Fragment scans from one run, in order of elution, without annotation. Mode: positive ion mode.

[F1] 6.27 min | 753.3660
#mass/charge;Relative intensity
753.368;999
198.954;111
194.982;53
197.108;34
558.285;33
437.186;31

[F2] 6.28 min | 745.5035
#mass/charge;Relative intensity
194.984;999
745.505;291
551.501;182
552.512;56
575.473;47
195.986;46

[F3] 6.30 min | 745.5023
#mass/charge;Relative intensity
194.984;999
551.504;182
745.502;171
552.501;86
575.468;59
195.989;47

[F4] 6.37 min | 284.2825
#mass/charge;Relative intensity
284.283;999
102.062;111
88.044;51
116.081;25
200.181;25
186.168;19
85.069;16
74.027;13
214.199;13
130.096;11

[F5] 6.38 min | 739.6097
#mass/charge;Relative intensity
381.290;999
382.293;272
198.957;62
551.500;52
194.985;51
565.514;42

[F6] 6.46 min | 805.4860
#mass/charge;Relative intensity
283.006;999
523.471;166
805.488;140
524.477;60
284.012;55

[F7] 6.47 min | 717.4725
#mass/charge;Relative intensity
194.984;999
523.468;141
521.458;54
524.471;54
715.457;43

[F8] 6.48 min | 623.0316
#mass/charge;Relative intensity
623.032;999
540.004;922
477.986;367
558.015;316
475.990;204
393.963;192
455.983;186
413.970;126
415.965;125
331.945;118

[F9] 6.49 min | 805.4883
#mass/charge;Relative intensity
283.007;999
523.468;224
805.492;172
524.477;64
284.012;64

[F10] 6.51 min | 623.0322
#mass/charge;Relative intensity
623.032;999
540.003;979
477.985;406
558.015;378
475.989;241
393.963;218
455.982;193
415.966;147
413.971;134
331.944;125

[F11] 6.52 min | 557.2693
#mass/charge;Relative intensity
557.268;999
283.249;160
263.133;67
216.904;62

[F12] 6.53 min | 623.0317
#mass/charge;Relative intensity
540.003;999
623.032;991
477.986;398
558.015;371
393.964;236
475.990;228
455.984;216
413.970;167
415.967;141
331.943;119

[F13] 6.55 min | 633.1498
#mass/charge;Relative intensity
633.150;999
194.984;46
356.063;39
355.061;35
301.051;21
357.061;20
299.048;20
223.048;19
286.994;17
358.058;16

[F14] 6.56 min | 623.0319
#mass/charge;Relative intensity
540.004;999
623.032;969
477.985;379
558.014;326
475.990;244
393.965;228
455.982;177
413.971;150
415.967;134
331.943;120

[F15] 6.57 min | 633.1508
#mass/charge;Relative intensity
633.149;999
357.057;68
223.046;28
286.995;25
301.049;22
299.053;20
355.063;19
300.052;16
373.091;16
302.050;16

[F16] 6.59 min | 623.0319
#mass/charge;Relative intensity
623.032;999
540.004;984
477.985;355
558.014;324
393.964;224
475.990;207
455.982;195
415.965;114
541.008;113
331.944;113

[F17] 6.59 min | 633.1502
#mass/charge;Relative intensity
633.150;999
357.058;57
355.063;44
356.060;41
301.051;32
373.093;30
223.045;25
194.982;25
358.063;23
359.017;21

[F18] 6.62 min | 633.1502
#mass/charge;Relative intensity
633.150;999
357.054;114
223.050;99
299.054;98
356.066;81
225.029;76
236.110;53
537.481;52
194.984;50
227.024;41

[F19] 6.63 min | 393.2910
#mass/charge;Relative intensity
393.292;999
391.276;111
148.999;73

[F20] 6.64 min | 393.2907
#mass/charge;Relative intensity
393.290;999
391.279;109
391.246;49

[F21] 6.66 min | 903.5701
#mass/charge;Relative intensity
903.571;999
523.467;13
901.556;13
846.535;12
767.484;10
739.442;9

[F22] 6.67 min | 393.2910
#mass/charge;Relative intensity
393.291;999
391.279;241
148.999;68
147.093;51

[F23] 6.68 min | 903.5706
#mass/charge;Relative intensity
903.570;999
739.443;26
767.479;24
737.430;21
901.554;20
845.525;18
524.469;17
194.987;15
587.309;15

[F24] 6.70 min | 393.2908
#mass/charge;Relative intensity
393.290;999
148.999;560
391.276;441
150.006;89
335.175;53
391.192;52
279.149;50

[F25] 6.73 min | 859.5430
#mass/charge;Relative intensity
859.543;999
194.986;9
689.434;9
711.413;6
857.580;5
495.425;5

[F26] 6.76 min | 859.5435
#mass/charge;Relative intensity
859.545;999

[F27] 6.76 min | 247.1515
#mass/charge;Relative intensity
124.061;999
148.064;282
107.033;101
125.064;84
165.092;74
120.054;52
189.093;44

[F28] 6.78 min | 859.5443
#mass/charge;Relative intensity
859.543;999
194.984;13
725.452;8
857.571;6

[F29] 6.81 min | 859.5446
#mass/charge;Relative intensity
859.544;999
194.985;8
725.433;6

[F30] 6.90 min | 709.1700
#mass/charge;Relative intensity
707.170;999
709.170;506
537.488;55

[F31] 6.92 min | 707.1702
#mass/charge;Relative intensity
707.172;999
194.984;836
537.487;97
510.457;94
509.452;87
357.059;85
355.064;70
704.460;64
356.063;45
299.050;43

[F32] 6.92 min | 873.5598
#mass/charge;Relative intensity
873.558;999
194.984;32
703.456;15
509.453;7
704.454;5

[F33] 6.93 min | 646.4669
#mass/charge;Relative intensity
646.466;999
534.336;72
194.983;27
535.343;25
523.469;25
422.205;15
524.472;12
546.464;11
644.442;11
95.055;10

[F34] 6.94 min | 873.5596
#mass/charge;Relative intensity
873.559;999
194.984;29
703.460;9
509.456;6

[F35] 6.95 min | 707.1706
#mass/charge;Relative intensity
194.984;999
707.170;678
704.457;145
537.484;129
510.456;118
509.453;102
357.061;79
195.987;78
355.061;60
511.460;49

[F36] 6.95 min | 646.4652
#mass/charge;Relative intensity
646.467;999
534.339;85
194.985;24
535.340;24
422.208;18
523.471;16
517.312;14
536.348;13
453.389;12
545.448;9

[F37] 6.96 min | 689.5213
#mass/charge;Relative intensity
686.440;999
145.026;393
355.239;383
194.983;299
687.444;291
369.256;281
211.187;196
137.108;181
373.251;172
127.013;139

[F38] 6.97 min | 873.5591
#mass/charge;Relative intensity
873.560;999
194.984;28
703.453;9
725.442;9
509.459;8
704.453;5

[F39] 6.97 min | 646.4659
#mass/charge;Relative intensity
646.466;999
534.337;64
535.342;27
523.472;17
194.984;14
422.209;9
545.449;9
517.314;8
524.473;8
546.452;8

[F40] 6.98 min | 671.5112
#mass/charge;Relative intensity
283.251;999
311.283;965
369.255;384
355.240;376
668.616;330
312.287;310
299.245;257
284.258;245
109.001;227
285.229;213

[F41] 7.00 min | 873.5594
#mass/charge;Relative intensity
873.559;999
194.984;31
509.451;11
703.457;8

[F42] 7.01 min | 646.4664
#mass/charge;Relative intensity
646.467;999
534.339;66
535.340;25
194.982;20
523.472;17
524.470;11
545.465;9
536.347;7
644.427;7
437.192;6

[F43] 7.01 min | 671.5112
#mass/charge;Relative intensity
283.250;999
311.283;960
369.256;272
285.229;242
668.618;239
355.240;235
312.291;230
299.246;179
109.002;168
669.629;150

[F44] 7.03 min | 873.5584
#mass/charge;Relative intensity
873.560;999
194.984;64
703.452;34
704.457;20
509.451;20
725.442;13
198.953;6
663.455;5

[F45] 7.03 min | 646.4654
#mass/charge;Relative intensity
646.466;999
534.340;81
523.472;60
194.984;44
535.340;20
524.478;18
404.198;15
422.218;15
536.351;14
120.940;12

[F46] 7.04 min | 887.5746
#mass/charge;Relative intensity
887.574;999
194.985;45
725.442;40
885.557;23
509.447;18
198.960;15
767.493;15
717.475;14
589.325;13
726.449;12

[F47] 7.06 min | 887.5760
#mass/charge;Relative intensity
887.574;999
194.984;17
725.441;15
885.577;8
198.956;7
571.310;7

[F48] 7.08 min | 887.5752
#mass/charge;Relative intensity
887.575;999
571.309;5

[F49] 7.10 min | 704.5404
#mass/charge;Relative intensity
194.984;999
369.255;915
145.026;370
387.267;325
225.204;240
127.013;197
299.246;191
509.454;169
370.259;160
109.000;155

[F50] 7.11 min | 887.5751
#mass/charge;Relative intensity
887.575;999

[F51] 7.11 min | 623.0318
#mass/charge;Relative intensity
623.032;999
540.004;933
477.986;345
558.015;311
393.964;213
475.990;197
455.982;165
415.966;130
413.972;118
541.009;101

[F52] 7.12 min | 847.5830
#mass/charge;Relative intensity
299.247;999
369.256;663
300.249;190
370.261;137
109.001;118
297.230;116
183.047;107
127.014;97
407.272;96
225.206;94

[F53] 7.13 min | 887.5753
#mass/charge;Relative intensity
887.575;999

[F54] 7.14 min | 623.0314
#mass/charge;Relative intensity
623.032;999
540.004;984
477.986;373
558.016;330
393.964;208
475.991;203
455.983;195
413.970;147
415.967;133
331.945;112

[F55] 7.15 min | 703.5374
#mass/charge;Relative intensity
194.984;999
369.255;843
145.026;392
387.267;298
127.013;250
299.246;228
225.205;225
370.260;216
509.455;193
109.000;140

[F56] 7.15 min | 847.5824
#mass/charge;Relative intensity
299.246;999
369.256;784
300.249;233
183.045;196
370.261;162
297.229;128
127.013;126
108.999;90
387.267;87
207.193;79

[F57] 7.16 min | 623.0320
#mass/charge;Relative intensity
540.004;999
623.031;999
477.986;369
558.015;315
475.990;245
393.964;227
455.983;192
413.970;156
415.966;125
331.944;118

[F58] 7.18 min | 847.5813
#mass/charge;Relative intensity
299.247;999
369.256;682
300.250;282
370.259;193
183.046;146
297.229;131
327.244;119
127.013;114
845.606;107
207.193;91

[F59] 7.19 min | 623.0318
#mass/charge;Relative intensity
540.004;999
623.032;986
477.986;425
558.015;332
475.990;253
393.963;236
455.983;199
413.971;137
415.967;129
331.944;114

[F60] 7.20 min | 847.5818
#mass/charge;Relative intensity
299.246;999
369.256;812
300.251;211
370.259;164
183.044;145
127.015;131
201.058;121
327.244;116
297.232;112
109.000;105

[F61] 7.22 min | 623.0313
#mass/charge;Relative intensity
623.032;999
540.005;943
477.986;355
558.016;307
393.964;191
475.990;183
455.982;178
415.967;134
413.970;123
331.945;106

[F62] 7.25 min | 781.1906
#mass/charge;Relative intensity
781.189;999
357.059;212
355.062;181
356.061;158
725.435;85
284.995;84
299.052;81
223.046;80
301.048;76
359.020;73

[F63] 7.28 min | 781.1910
#mass/charge;Relative intensity
781.191;999
355.064;208
357.061;195
299.049;113
356.061;100
359.020;86
301.047;78
360.019;76
223.049;71
361.019;69

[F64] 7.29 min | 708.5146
#mass/charge;Relative intensity
551.327;999
607.392;978
495.262;942
663.452;780
664.460;462
552.331;441
608.396;399
496.264;398
194.984;343
537.483;302

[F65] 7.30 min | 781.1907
#mass/charge;Relative intensity
781.189;999
355.058;187
356.063;181
357.058;169
299.051;146
359.022;126
124.059;110
725.437;105
607.394;90
223.046;88

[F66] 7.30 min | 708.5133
#mass/charge;Relative intensity
607.390;999
551.326;909
495.260;783
663.454;586
608.395;469
552.330;434
664.458;420
194.984;376
496.265;290
537.489;212

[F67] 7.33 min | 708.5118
#mass/charge;Relative intensity
607.391;999
495.264;883
551.327;881
663.453;681
608.394;501
552.333;406
664.457;386
194.984;306
537.485;250
535.465;225

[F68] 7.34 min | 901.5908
#mass/charge;Relative intensity
901.590;999
194.985;39
725.441;17
685.427;12
739.445;11
726.452;11

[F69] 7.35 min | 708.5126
#mass/charge;Relative intensity
551.328;999
607.391;958
495.262;919
663.451;518
608.392;496
664.461;428
194.984;392
552.329;368
537.485;362
496.265;285

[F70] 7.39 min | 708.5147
#mass/charge;Relative intensity
495.264;999
607.389;973
551.327;818
663.456;724
608.396;421
664.463;382
552.334;349
496.266;277
194.985;234
537.487;225

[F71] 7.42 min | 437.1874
#mass/charge;Relative intensity
437.188;999
395.155;59
435.179;54

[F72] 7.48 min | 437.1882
#mass/charge;Relative intensity
437.188;999
435.262;58
195.080;47
295.138;39
435.220;39
391.168;35

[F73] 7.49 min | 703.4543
#mass/charge;Relative intensity
194.984;999
703.454;302
509.452;183
701.430;89
510.460;70
531.430;48

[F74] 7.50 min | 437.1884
#mass/charge;Relative intensity
437.187;999
114.100;60
195.072;47
183.128;41
395.170;41
267.105;35

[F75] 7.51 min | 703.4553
#mass/charge;Relative intensity
194.984;999
703.455;330
509.454;227
510.456;84
531.436;47
535.465;42

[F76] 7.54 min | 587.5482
#mass/charge;Relative intensity
587.547;999
558.017;95
437.190;60
585.437;42
80.915;30
585.401;28
123.019;22
438.194;19

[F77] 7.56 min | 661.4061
#mass/charge;Relative intensity
194.984;999
467.404;230
495.264;145
661.415;101
551.324;99
489.385;78
496.269;67
195.991;56
468.412;54
81.037;42

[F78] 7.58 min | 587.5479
#mass/charge;Relative intensity
587.548;999
558.014;150
437.179;72
584.370;28
585.447;27
586.042;27
585.523;26
297.122;25

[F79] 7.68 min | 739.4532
#mass/charge;Relative intensity
739.454;999
198.955;806
283.250;146
216.968;131
475.234;98
287.189;95
194.983;87
683.392;70
497.225;67
199.956;61

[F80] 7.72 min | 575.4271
#mass/charge;Relative intensity
575.426;999
463.300;122
465.311;56
573.495;55
573.431;49
572.506;44

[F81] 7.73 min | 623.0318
#mass/charge;Relative intensity
540.005;999
623.032;917
477.986;398
558.015;303
393.964;222
475.990;217
455.984;178
415.965;145
413.972;138
331.943;128

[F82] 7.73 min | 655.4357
#mass/charge;Relative intensity
655.434;999
460.290;981
461.294;365
445.263;241
311.283;197
283.250;170
370.320;78
446.265;72
297.266;66
462.299;44

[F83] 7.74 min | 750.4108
#mass/charge;Relative intensity
709.383;999
710.385;571
711.381;552
712.383;245
198.956;68
579.461;58
713.388;44
283.251;42

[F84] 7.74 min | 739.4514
#mass/charge;Relative intensity
739.451;999
198.956;824
216.969;70
497.220;69
194.985;63
475.238;60
737.434;47
437.180;42
287.180;38

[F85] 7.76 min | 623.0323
#mass/charge;Relative intensity
540.003;999
623.032;997
477.986;358
558.015;299
393.963;250
475.990;214
455.983;205
415.967;150
413.971;136
331.946;107

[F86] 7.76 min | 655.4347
#mass/charge;Relative intensity
655.433;999
460.290;950
461.293;317
445.266;281
283.251;171
446.271;113
311.282;93
462.294;56
284.255;48
370.327;47

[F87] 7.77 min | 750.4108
#mass/charge;Relative intensity
709.382;999
711.382;490
710.386;482
712.387;170
198.956;44

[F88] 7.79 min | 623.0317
#mass/charge;Relative intensity
623.031;999
540.004;993
477.985;398
558.015;313
475.987;231
393.964;216
455.983;207
413.971;140
415.967;126
331.945;122

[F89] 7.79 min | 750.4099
#mass/charge;Relative intensity
709.381;999
711.382;660
710.386;491
712.384;205
198.955;48

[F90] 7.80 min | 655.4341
#mass/charge;Relative intensity
655.434;999
460.291;965
461.293;286
445.269;261
311.285;126
283.250;121
446.266;54
417.237;43

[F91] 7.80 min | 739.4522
#mass/charge;Relative intensity
739.453;999
198.955;711
216.968;85
497.222;67
475.243;42
194.986;42
199.956;41
423.177;40
498.217;30
737.425;30

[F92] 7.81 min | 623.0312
#mass/charge;Relative intensity
540.004;999
623.031;968
477.986;417
558.016;291
393.964;223
475.990;212
455.982;176
415.966;167
413.970;156
331.945;126

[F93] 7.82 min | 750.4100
#mass/charge;Relative intensity
709.382;999
711.383;533
710.386;492
712.386;183

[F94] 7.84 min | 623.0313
#mass/charge;Relative intensity
540.004;999
623.031;926
477.985;336
558.014;335
393.964;215
455.982;207
475.989;196
413.970;141
415.967;125
331.944;115

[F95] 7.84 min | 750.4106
#mass/charge;Relative intensity
709.382;999
711.385;550
710.387;499
712.386;202

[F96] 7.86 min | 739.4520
#mass/charge;Relative intensity
739.454;999
198.956;704
216.967;134
662.574;78
194.986;73
497.228;67
475.232;62
287.187;59
476.240;43
737.433;38

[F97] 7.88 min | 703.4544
#mass/charge;Relative intensity
194.984;999
645.369;879
646.372;451
703.452;236
509.456;230
647.379;87
510.461;85
195.987;84
648.373;47
701.592;43

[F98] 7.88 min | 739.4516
#mass/charge;Relative intensity
739.451;999
198.956;775
662.567;123
216.965;72
497.230;63
475.239;57
287.183;51
194.989;47
158.944;40
476.243;34

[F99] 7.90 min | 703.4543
#mass/charge;Relative intensity
645.368;999
194.984;750
646.371;354
703.458;147
509.456;142
647.378;71
510.460;61
195.988;52
95.055;41

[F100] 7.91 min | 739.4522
#mass/charge;Relative intensity
739.452;999
198.956;753
662.565;110
475.242;92
497.221;90
216.969;75
663.578;74
287.182;51
194.984;44
565.516;38

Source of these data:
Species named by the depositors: Skin microbe isolates
Mass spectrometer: impact HD
Extract: SPE HLB, 100% MeOH elution
Material: culture extract of skin isolate
Setting: human skin isolate
Medium: TSB
Study: Human Skin Microbiome Isolates
